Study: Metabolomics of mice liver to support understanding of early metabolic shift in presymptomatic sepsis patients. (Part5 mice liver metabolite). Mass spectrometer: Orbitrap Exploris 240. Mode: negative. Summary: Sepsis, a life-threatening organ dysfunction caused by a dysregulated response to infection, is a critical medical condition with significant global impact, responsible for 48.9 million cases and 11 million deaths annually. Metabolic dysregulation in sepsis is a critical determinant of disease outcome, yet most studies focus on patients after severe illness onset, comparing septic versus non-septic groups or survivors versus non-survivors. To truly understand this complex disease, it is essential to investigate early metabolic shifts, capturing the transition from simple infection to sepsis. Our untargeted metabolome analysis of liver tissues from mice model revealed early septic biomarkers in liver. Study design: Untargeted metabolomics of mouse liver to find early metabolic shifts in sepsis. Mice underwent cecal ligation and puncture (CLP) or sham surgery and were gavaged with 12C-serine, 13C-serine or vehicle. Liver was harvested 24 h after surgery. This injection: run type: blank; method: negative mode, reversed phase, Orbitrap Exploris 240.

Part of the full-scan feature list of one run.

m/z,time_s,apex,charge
129.936,4,7.6e5,-
125.873,6,8.6e5,-
203.886,7,1.2e5,-
201.889,8,1.9e5,-
219.845,10,1.9e5,-
133.907,10,1.0e5,-
205.840,10,4.9e5,-
163.847,10,2.0e5,-
219.863,10,1.6e5,-
209.834,10,1.6e5,-
221.842,10,1.2e5,-
215.868,11,1.4e6,1
125.873,11,1.3e6,-
127.870,11,8.6e5,1
207.837,11,5.2e5,-
161.850,11,2.0e5,-
211.918,12,5.2e5,-
187.874,12,1.5e5,-
189.870,12,1.2e5,-
102.949,12,3.5e5,-
167.928,12,2.8e5,-
213.915,12,1.7e5,-
169.925,12,1.1e5,-
152.979,13,1.6e5,-
135.902,15,2.0e6,-
137.899,15,6.7e5,-
133.907,15,1.4e5,-
102.949,15,5.2e5,-
116.929,15,2.1e5,-
91.912,15,1.2e5,-
145.931,16,2.6e6,1
235.926,16,2.5e6,1
143.935,16,1.7e5,-
233.931,16,1.7e5,-
463.794,16,1.2e5,1
132.868,17,1.3e6,-
98.907,17,3.5e5,-
656.715,17,3.0e5,1
304.869,17,2.5e5,-
231.932,18,6.8e5,-
187.942,18,5.7e5,-
163.941,18,2.7e5,-
465.787,18,2.7e5,1
348.859,18,2.7e5,-
511.793,18,2.6e5,1
239.903,18,2.3e5,-
494.790,18,1.7e5,1
257.914,18,1.0e5,-
146.939,19,3.0e6,1
190.928,19,1.7e6,1
198.936,19,1.1e6,-
102.949,19,1.0e6,1
336.859,19,8.3e5,1
180.900,19,3.9e5,-
344.866,19,3.4e5,1
170.941,19,3.3e5,-
136.910,19,2.9e5,-
307.856,19,2.7e5,-
326.830,19,2.4e5,1
308.864,19,2.4e5,-
144.943,19,1.8e5,-
100.905,19,1.5e5,-
349.868,19,1.3e5,-
554.719,19,1.2e5,-
126.881,19,1.2e5,-
362.875,19,1.1e5,1
334.864,19,1.1e5,-
145.941,19,1.1e5,-
188.933,19,1.1e5,-
197.940,19,1.0e5,-
611.718,19,1.0e5,-
154.947,20,1.7e5,-
196.941,20,1.2e5,-
182.897,20,1.2e5,-
416.797,20,1.0e5,1
136.863,20,4.1e5,-
461.795,22,1.4e5,1
334.838,22,1.3e5,-
102.949,22,5.7e5,-
157.872,22,4.0e5,-
232.764,23,1.1e5,-
134.865,24,1.1e6,-
159.869,24,1.1e5,-
155.874,25,6.3e5,-
127.870,32,7.4e5,-
125.873,33,1.1e6,-
145.931,36,1.8e6,-
315.864,36,1.1e5,-
127.870,40,7.8e5,-
68.996,41,3.2e5,-
68.996,43,3.5e5,-
125.873,47,1.3e6,-
127.870,47,8.6e5,-
179.936,47,1.8e5,-
133.907,47,1.3e5,-
123.902,50,1.8e5,-
225.897,52,2.5e6,1
199.899,52,2.1e5,-
173.926,52,1.1e5,-
102.949,54,3.6e5,-
68.996,58,3.8e5,-
145.931,61,2.0e6,-
174.956,61,1.4e6,1
207.931,61,9.3e5,1
146.961,61,2.9e5,-
320.886,61,1.3e5,-
133.907,61,1.2e5,-
197.808,67,1.4e7,-
195.811,67,1.1e7,-
199.805,67,6.2e6,-
207.837,67,5.6e6,-
205.840,67,5.3e6,-
125.873,67,2.9e6,1
161.850,67,2.4e6,1
209.834,67,1.8e6,-
201.802,67,1.2e6,-
160.842,67,1.0e6,-
162.839,67,9.7e5,-
165.844,67,7.3e5,-
218.817,67,4.6e5,-
220.814,67,4.1e5,-
164.836,67,3.8e5,-
177.845,67,3.4e5,-
179.842,67,3.3e5,-
203.844,67,2.5e5,-
123.878,67,2.2e5,-
211.831,67,2.0e5,-
273.827,67,1.7e5,-
228.846,67,1.7e5,-
159.855,67,1.5e5,-
275.824,67,1.5e5,-
314.735,67,1.1e5,-
181.839,67,1.1e5,-
145.881,67,1.1e5,-
215.868,67,2.8e6,1
219.845,67,4.3e5,-
187.874,67,3.7e5,-
255.822,67,3.6e5,-
257.819,67,3.2e5,-
219.863,67,3.1e5,-
129.867,67,3.1e5,-
221.842,67,2.9e5,-
189.871,67,2.2e5,-
143.884,67,1.8e5,-
170.871,67,1.4e5,-
259.817,67,1.3e5,-
170.833,67,1.1e5,-
213.873,68,1.7e5,-
178.815,68,1.6e5,-
102.949,69,3.3e5,1
123.902,70,1.7e5,-
197.902,71,6.5e5,-
100.934,71,3.8e5,-
129.936,71,3.4e5,-
252.916,71,3.1e5,-
242.887,71,2.9e5,-
153.913,71,1.9e5,-
122.894,71,1.5e5,-
173.926,71,1.4e5,-
144.923,71,1.3e5,-
179.936,72,1.7e5,-
151.077,74,2.6e5,-
178.978,83,1.1e6,-
155.874,83,4.7e5,-
102.949,83,3.8e5,-
215.160,83,3.6e5,-
157.872,83,3.2e5,-
136.863,83,2.3e5,-
136.910,83,2.3e5,-
152.120,83,1.7e5,-
180.973,83,1.6e5,-
134.988,83,1.2e5,-
344.866,83,1.1e5,1
132.868,84,7.8e5,-
134.865,84,6.9e5,-
68.996,84,5.3e5,-
160.842,84,2.4e5,-
162.839,84,2.3e5,-
126.881,84,2.1e5,-
170.871,84,1.8e5,-
128.878,84,1.1e5,-
172.868,84,1.0e5,-
256.955,84,1.0e5,-
225.897,92,3.6e6,1
135.902,92,2.9e6,1
217.866,92,1.4e6,1
207.931,92,9.3e5,-
100.934,92,4.7e5,-
129.936,92,4.2e5,-
116.929,92,3.1e5,-
101.941,92,2.7e5,-
163.941,92,2.5e5,-
123.902,92,2.4e5,-
199.899,92,2.2e5,-
293.885,92,2.0e5,-
143.935,92,1.9e5,-
133.907,92,1.7e5,-
173.926,92,1.7e5,-
144.923,92,1.6e5,-
213.873,92,1.4e5,-
